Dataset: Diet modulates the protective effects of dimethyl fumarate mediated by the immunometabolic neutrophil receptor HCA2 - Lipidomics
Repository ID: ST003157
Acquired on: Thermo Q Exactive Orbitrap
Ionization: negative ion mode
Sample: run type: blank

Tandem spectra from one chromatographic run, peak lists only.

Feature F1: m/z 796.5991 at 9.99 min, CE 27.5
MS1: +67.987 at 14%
60.924 = 4.17, 91.974 = 23.01, 184.784 = 5.62, 241.218 = 35.40, 287.287 = 100.00,
514.928 = 5.98, 597.668 = 5.59, 736.582 = 9.11

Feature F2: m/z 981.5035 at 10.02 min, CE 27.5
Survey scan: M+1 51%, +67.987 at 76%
91.973 = 46.53, 91.979 = 26.17, 108.019 = 11.26, 112.987 = 60.60, 146.005 = 12.24,
209.238 = 13.62, 241.218 = 31.30, 288.293 = 100.00, 394.292 = 13.09, 554.780 = 13.93,
637.754 = 13.70, 678.760 = 14.32, 709.549 = 56.05, 778.920 = 12.62, 806.194 = 13.10,
876.060 = 12.62, 944.920 = 12.19

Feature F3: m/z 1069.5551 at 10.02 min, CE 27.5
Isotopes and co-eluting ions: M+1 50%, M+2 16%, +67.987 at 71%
91.972 = 13.82, 91.978 = 27.64, 103.079 = 6.09, 106.851 = 8.73, 112.987 = 100.00,
180.975 = 20.28, 185.786 = 8.02, 248.962 = 11.32, 363.882 = 8.28, 544.128 = 7.87,
651.099 = 8.22, 706.971 = 9.66, 783.034 = 8.56, 893.315 = 8.73

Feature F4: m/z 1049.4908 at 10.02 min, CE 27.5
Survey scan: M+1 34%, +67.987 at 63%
91.974 = 81.98, 112.988 = 86.23, 189.904 = 21.15, 241.219 = 33.98, 246.125 = 22.05,
288.293 = 100.00, 709.555 = 67.19

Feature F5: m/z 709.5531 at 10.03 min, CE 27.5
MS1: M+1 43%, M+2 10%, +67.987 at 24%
241.218 = 34.64, 288.293 = 100.00

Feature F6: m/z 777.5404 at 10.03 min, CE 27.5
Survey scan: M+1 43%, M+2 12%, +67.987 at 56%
241.218 = 34.69, 288.293 = 100.00, 438.264 = 4.64, 709.556 = 8.17

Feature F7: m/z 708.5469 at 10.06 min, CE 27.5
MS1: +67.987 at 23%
91.973 = 12.93, 91.978 = 12.46, 100.948 = 4.82, 166.088 = 5.39, 241.218 = 28.34,
287.286 = 100.00, 314.897 = 6.16, 459.857 = 5.70, 485.974 = 5.87, 529.710 = 6.09,
531.685 = 6.62, 537.755 = 6.21

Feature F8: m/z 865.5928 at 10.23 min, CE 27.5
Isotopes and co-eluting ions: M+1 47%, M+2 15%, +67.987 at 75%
73.085 = 9.08, 91.976 = 50.49, 104.013 = 11.10, 112.987 = 100.00, 274.093 = 12.29,
313.863 = 12.73, 483.676 = 12.59, 652.011 = 13.38

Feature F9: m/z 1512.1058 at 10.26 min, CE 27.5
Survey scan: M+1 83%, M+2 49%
115.406 = 14.15, 115.535 = 11.53, 123.882 = 13.13, 136.838 = 13.31, 171.183 = 15.77,
171.280 = 15.19, 185.028 = 14.39, 191.980 = 14.50, 265.427 = 14.70, 419.661 = 13.92,
709.051 = 13.98, 722.733 = 14.38, 765.050 = 15.54, 1037.703 = 63.28, 1038.703 = 100.00

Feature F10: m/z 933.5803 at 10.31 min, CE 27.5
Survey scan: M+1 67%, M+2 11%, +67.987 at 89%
91.971 = 27.76, 91.978 = 50.20, 112.987 = 100.00, 270.752 = 12.08, 277.014 = 13.13,
485.548 = 13.62

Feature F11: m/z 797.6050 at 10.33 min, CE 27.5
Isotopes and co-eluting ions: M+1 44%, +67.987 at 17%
241.218 = 35.91, 288.293 = 100.00, 737.588 = 5.26

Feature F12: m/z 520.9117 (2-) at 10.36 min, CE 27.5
85.724 = 32.06, 90.451 = 29.30, 91.974 = 100.00, 97.581 = 31.67, 107.082 = 39.21,
136.308 = 36.40, 145.763 = 42.55, 154.995 = 36.89, 183.614 = 40.72, 192.280 = 36.40,
287.765 = 35.45, 409.475 = 36.45, 464.347 = 38.89, 474.405 = 71.19, 961.581 = 44.46

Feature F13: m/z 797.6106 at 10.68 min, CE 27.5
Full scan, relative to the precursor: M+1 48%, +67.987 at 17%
91.975 = 20.54, 148.026 = 4.28, 170.118 = 4.90, 240.217 = 5.29, 241.218 = 41.87,
281.750 = 4.35, 288.293 = 100.00, 334.914 = 5.15

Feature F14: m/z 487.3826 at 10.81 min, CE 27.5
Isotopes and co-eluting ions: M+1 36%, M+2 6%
52.016 = 0.84, 62.060 = 0.96, 91.972 = 1.68, 91.977 = 1.87, 139.968 = 0.95,
487.380 = 100.00

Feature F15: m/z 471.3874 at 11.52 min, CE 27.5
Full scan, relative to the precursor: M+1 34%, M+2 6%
55.922 = 1.06, 89.015 = 1.13, 91.975 = 2.93, 101.874 = 1.13, 148.900 = 1.20,
152.146 = 1.18, 248.059 = 1.50, 429.845 = 1.38, 471.385 = 100.00

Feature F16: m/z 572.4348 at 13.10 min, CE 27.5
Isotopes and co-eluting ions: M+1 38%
91.972 = 2.30, 91.978 = 3.62, 233.154 = 5.54, 250.035 = 1.34, 253.798 = 1.33,
435.987 = 1.37, 439.977 = 1.15, 511.199 = 1.33, 525.963 = 1.51, 572.432 = 100.00

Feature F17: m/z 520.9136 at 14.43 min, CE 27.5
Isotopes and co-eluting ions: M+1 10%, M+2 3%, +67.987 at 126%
55.664 = 33.47, 58.807 = 31.57, 63.874 = 40.01, 71.862 = 36.72, 91.975 = 93.36,
112.987 = 100.00, 186.815 = 39.11, 300.483 = 45.92

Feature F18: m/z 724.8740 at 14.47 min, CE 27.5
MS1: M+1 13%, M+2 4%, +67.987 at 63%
91.972 = 100.00, 91.978 = 86.08, 153.132 = 38.79, 155.921 = 48.14, 163.114 = 41.04,
172.971 = 47.12, 215.089 = 49.71, 457.331 = 51.37, 644.611 = 59.33, 698.461 = 48.80

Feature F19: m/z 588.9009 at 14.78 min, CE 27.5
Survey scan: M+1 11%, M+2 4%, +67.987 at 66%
91.974 = 100.00, 112.987 = 59.03, 135.166 = 41.02, 154.092 = 43.02, 171.087 = 42.33,
238.256 = 53.03, 541.829 = 58.94, 546.713 = 48.95

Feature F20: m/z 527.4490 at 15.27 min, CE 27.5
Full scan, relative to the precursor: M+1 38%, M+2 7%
81.086 = 2.20, 91.975 = 7.24, 134.932 = 2.25, 344.686 = 2.49, 354.234 = 2.22,
425.197 = 2.44, 452.445 = 2.43, 527.448 = 100.00

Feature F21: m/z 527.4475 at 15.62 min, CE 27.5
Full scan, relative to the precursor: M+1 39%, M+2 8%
527.282 = 0.66, 527.316 = 0.51, 527.448 = 100.00, 527.580 = 0.58, 527.611 = 0.76

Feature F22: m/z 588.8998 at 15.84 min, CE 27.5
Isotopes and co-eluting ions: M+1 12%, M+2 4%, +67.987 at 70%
50.056 = 37.82, 80.060 = 44.75, 91.973 = 100.00, 112.987 = 77.29, 218.129 = 49.98,
417.997 = 55.57, 526.318 = 62.50, 555.986 = 70.65

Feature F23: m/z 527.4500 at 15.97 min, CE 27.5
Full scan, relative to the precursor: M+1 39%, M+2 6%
51.900 = 3.71, 91.973 = 9.86, 91.979 = 8.35, 527.447 = 100.00

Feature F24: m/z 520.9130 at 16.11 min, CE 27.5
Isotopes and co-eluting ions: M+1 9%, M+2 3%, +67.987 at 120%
52.054 = 33.42, 82.089 = 35.91, 91.972 = 46.92, 91.977 = 100.00, 112.987 = 59.96,
119.088 = 44.97, 290.194 = 41.28

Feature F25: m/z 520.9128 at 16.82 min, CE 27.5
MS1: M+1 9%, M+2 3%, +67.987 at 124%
70.078 = 37.79, 91.974 = 79.59, 112.987 = 100.00, 154.847 = 40.60, 180.922 = 40.45,
366.420 = 42.80, 392.013 = 42.68, 401.107 = 43.99, 433.692 = 49.54

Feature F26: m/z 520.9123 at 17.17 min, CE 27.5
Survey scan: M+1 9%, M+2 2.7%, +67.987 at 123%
62.926 = 35.64, 91.972 = 47.17, 91.977 = 86.57, 112.987 = 100.00, 215.190 = 52.29,
507.134 = 40.04

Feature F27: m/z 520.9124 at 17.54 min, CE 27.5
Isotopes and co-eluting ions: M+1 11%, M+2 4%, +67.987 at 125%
91.974 = 100.00, 100.112 = 39.11, 112.987 = 68.51, 144.983 = 40.31, 191.120 = 42.26,
250.041 = 50.78, 299.329 = 52.10, 511.846 = 53.47

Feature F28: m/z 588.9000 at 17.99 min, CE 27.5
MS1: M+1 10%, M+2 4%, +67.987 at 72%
53.998 = 31.45, 91.976 = 100.00, 112.987 = 79.39, 145.129 = 35.01, 396.455 = 44.12

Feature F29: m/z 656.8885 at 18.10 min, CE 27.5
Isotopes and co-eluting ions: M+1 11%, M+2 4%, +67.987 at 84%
54.037 = 24.18, 64.940 = 22.85, 91.975 = 100.00, 539.202 = 31.27

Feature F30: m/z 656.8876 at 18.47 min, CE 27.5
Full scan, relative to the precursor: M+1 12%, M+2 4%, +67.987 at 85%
56.935 = 34.18, 75.085 = 33.47, 77.001 = 33.47, 91.973 = 100.00, 301.320 = 40.80,
422.257 = 52.05, 483.929 = 46.95, 575.626 = 49.22

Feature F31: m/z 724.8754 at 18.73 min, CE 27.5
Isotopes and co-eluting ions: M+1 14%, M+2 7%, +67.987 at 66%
68.047 = 20.64, 71.954 = 24.72, 91.977 = 100.00, 112.987 = 30.44, 338.037 = 26.10,
394.028 = 25.90, 555.215 = 27.51

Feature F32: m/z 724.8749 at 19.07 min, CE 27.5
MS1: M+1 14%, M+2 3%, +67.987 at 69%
91.977 = 100.00, 168.928 = 32.81, 268.927 = 37.89, 661.141 = 40.53

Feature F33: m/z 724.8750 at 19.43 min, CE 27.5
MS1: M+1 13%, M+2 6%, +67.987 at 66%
91.972 = 97.22, 91.978 = 100.00, 183.858 = 42.31, 185.074 = 38.79, 239.909 = 42.16,
248.961 = 45.34, 417.813 = 43.63, 467.083 = 48.46

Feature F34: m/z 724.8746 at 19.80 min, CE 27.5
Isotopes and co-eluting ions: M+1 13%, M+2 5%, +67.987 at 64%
90.884 = 39.21, 91.973 = 100.00, 91.978 = 93.36, 112.987 = 96.19, 120.834 = 48.00,
217.166 = 46.02, 248.961 = 47.34, 645.763 = 54.15, 712.516 = 66.16

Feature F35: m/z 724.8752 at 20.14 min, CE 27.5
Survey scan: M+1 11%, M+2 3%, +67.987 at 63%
71.962 = 26.83, 91.974 = 100.00, 91.979 = 40.06, 112.987 = 45.17, 115.037 = 25.32,
231.275 = 23.07, 248.962 = 34.99, 508.690 = 28.47

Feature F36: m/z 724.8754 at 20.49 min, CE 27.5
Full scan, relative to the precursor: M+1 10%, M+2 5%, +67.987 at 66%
91.974 = 100.00, 162.058 = 30.96, 175.064 = 35.82, 530.069 = 31.32, 659.660 = 41.04

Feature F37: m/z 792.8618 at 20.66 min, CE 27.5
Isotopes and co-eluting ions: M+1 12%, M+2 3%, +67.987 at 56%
90.119 = 42.11, 91.974 = 85.84, 112.987 = 94.68, 235.974 = 53.86, 248.960 = 100.00,
299.965 = 46.48, 517.998 = 49.34, 583.864 = 55.91

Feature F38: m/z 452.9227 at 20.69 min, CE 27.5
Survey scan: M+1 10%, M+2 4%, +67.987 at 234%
75.086 = 6.52, 81.953 = 6.09, 91.975 = 16.13, 91.980 = 7.78, 112.987 = 100.00,
117.948 = 7.20, 142.824 = 7.42, 180.974 = 17.69

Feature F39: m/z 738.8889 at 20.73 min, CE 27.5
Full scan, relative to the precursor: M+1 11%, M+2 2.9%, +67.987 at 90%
91.972 = 26.61, 91.977 = 100.00, 112.988 = 38.65, 204.193 = 24.35, 219.769 = 28.27,
604.633 = 29.88

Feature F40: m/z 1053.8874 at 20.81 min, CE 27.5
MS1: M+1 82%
91.973 = 31.54, 117.130 = 7.82, 147.821 = 6.72, 191.202 = 7.24, 224.018 = 7.56,
464.092 = 7.74, 687.737 = 8.83, 1053.888 = 100.00

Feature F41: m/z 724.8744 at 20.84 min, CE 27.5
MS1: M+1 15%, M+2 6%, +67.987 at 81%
77.008 = 20.40, 91.976 = 100.00, 112.987 = 51.07, 117.153 = 27.76, 248.960 = 29.66,
446.253 = 32.74

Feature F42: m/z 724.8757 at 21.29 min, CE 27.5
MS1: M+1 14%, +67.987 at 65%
91.974 = 100.00, 92.033 = 27.93, 102.858 = 27.25, 112.987 = 62.30, 248.962 = 39.11,
328.685 = 31.79, 363.689 = 31.69, 394.251 = 35.57, 599.172 = 36.72, 705.894 = 33.57,
716.576 = 34.35

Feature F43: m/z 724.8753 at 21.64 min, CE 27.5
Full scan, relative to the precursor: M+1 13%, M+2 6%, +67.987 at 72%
91.975 = 100.00, 152.842 = 24.39, 162.037 = 23.51, 247.817 = 24.73, 410.288 = 29.66,
464.818 = 28.27, 509.748 = 32.59

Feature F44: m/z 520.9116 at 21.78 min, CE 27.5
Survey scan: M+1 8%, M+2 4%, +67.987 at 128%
50.993 = 36.65, 67.883 = 29.17, 83.049 = 29.86, 91.975 = 100.00, 112.987 = 86.04,
161.062 = 32.30, 269.325 = 33.89, 489.942 = 34.84

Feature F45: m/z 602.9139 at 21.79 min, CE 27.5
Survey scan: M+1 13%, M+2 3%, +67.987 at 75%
53.255 = 24.33, 59.165 = 23.43, 67.066 = 24.32, 77.207 = 35.69, 77.982 = 25.95,
91.976 = 100.00

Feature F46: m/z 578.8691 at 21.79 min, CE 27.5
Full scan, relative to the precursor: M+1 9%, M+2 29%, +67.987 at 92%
50.068 = 59.47, 82.978 = 69.82, 91.974 = 100.00, 91.979 = 78.12, 245.073 = 74.46,
281.239 = 69.97, 484.679 = 75.78

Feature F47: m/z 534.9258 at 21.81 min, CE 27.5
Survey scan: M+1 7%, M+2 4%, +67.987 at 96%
73.009 = 29.39, 83.913 = 40.80, 91.977 = 100.00, 98.109 = 31.32, 295.074 = 41.99,
446.930 = 38.79

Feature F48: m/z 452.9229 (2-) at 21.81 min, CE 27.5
70.644 = 71.78, 73.977 = 54.74, 87.362 = 68.36, 91.973 = 85.21, 91.978 = 100.00,
112.987 = 96.53, 153.634 = 64.26, 162.465 = 74.76, 292.524 = 65.43, 387.624 = 65.72,
833.414 = 73.24

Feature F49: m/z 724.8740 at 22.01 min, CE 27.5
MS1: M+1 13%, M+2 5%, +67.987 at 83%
69.886 = 34.94, 91.972 = 100.00, 91.978 = 72.56, 112.987 = 85.55, 180.975 = 56.93,
248.963 = 65.04, 385.133 = 49.22, 495.239 = 45.41, 499.946 = 45.29, 546.571 = 43.55

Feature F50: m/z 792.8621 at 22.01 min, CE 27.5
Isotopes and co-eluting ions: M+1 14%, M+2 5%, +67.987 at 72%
91.978 = 100.00, 112.987 = 86.04, 115.068 = 38.79, 180.974 = 35.23, 181.977 = 37.16,
248.961 = 34.52, 494.164 = 36.60

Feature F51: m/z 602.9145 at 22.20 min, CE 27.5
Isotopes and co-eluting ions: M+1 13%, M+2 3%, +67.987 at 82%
55.891 = 76.12, 70.215 = 73.78, 74.242 = 77.98, 109.344 = 73.00, 114.350 = 81.30,
164.783 = 88.77, 177.068 = 75.10, 442.272 = 100.00

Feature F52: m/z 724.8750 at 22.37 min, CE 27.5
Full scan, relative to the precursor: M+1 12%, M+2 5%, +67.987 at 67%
65.074 = 29.88, 91.974 = 100.00, 91.979 = 36.25, 112.987 = 59.72, 147.887 = 28.00,
171.997 = 28.17, 200.993 = 28.49, 248.960 = 39.72, 374.737 = 30.13, 697.151 = 36.28

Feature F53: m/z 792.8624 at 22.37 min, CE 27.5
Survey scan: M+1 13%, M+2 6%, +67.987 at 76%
78.967 = 23.07, 91.974 = 100.00, 112.988 = 32.71, 143.836 = 25.32, 178.083 = 30.66,
248.961 = 56.74, 543.566 = 26.46

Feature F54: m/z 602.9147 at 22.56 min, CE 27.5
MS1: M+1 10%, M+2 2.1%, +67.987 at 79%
54.061 = 43.73, 57.036 = 39.04, 66.892 = 44.90, 91.977 = 100.00, 112.987 = 67.53,
139.046 = 46.70, 183.036 = 46.63, 273.715 = 58.59

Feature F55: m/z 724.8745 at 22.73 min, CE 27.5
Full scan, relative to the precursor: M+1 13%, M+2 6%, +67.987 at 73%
76.953 = 24.12, 91.977 = 100.00, 103.009 = 25.02, 112.987 = 37.50, 135.043 = 25.68,
164.118 = 24.62, 248.962 = 44.29, 274.234 = 24.74, 280.222 = 29.54

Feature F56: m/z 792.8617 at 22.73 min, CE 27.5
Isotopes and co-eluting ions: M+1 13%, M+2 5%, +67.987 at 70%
91.973 = 100.00, 91.979 = 66.31, 112.987 = 63.82, 248.961 = 67.63

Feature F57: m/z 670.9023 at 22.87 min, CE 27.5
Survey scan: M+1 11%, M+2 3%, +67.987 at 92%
91.974 = 100.00, 112.987 = 55.71, 128.138 = 29.15, 140.019 = 28.42, 143.001 = 26.05,
285.986 = 30.96, 410.656 = 35.57, 446.999 = 39.58, 447.062 = 31.49, 654.812 = 40.94

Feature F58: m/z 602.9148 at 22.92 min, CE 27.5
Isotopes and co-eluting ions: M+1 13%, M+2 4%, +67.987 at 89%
87.037 = 46.92, 91.973 = 65.82, 91.978 = 100.00, 112.987 = 71.97, 178.181 = 46.14,
181.974 = 51.61, 355.169 = 69.29, 458.463 = 55.37

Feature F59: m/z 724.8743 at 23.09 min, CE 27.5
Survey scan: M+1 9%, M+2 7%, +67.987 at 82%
52.050 = 38.55, 68.916 = 37.50, 91.972 = 97.27, 91.978 = 88.38, 112.987 = 100.00,
135.050 = 38.35, 248.961 = 63.09, 283.071 = 48.90, 402.210 = 45.02, 462.044 = 54.79,
534.723 = 51.17, 581.900 = 46.78

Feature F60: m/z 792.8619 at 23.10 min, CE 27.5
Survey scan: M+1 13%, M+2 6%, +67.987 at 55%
91.972 = 65.97, 91.978 = 100.00, 112.987 = 66.06, 154.958 = 32.57, 229.101 = 34.55,
248.961 = 96.48, 316.945 = 41.33, 355.765 = 42.55, 367.803 = 34.11
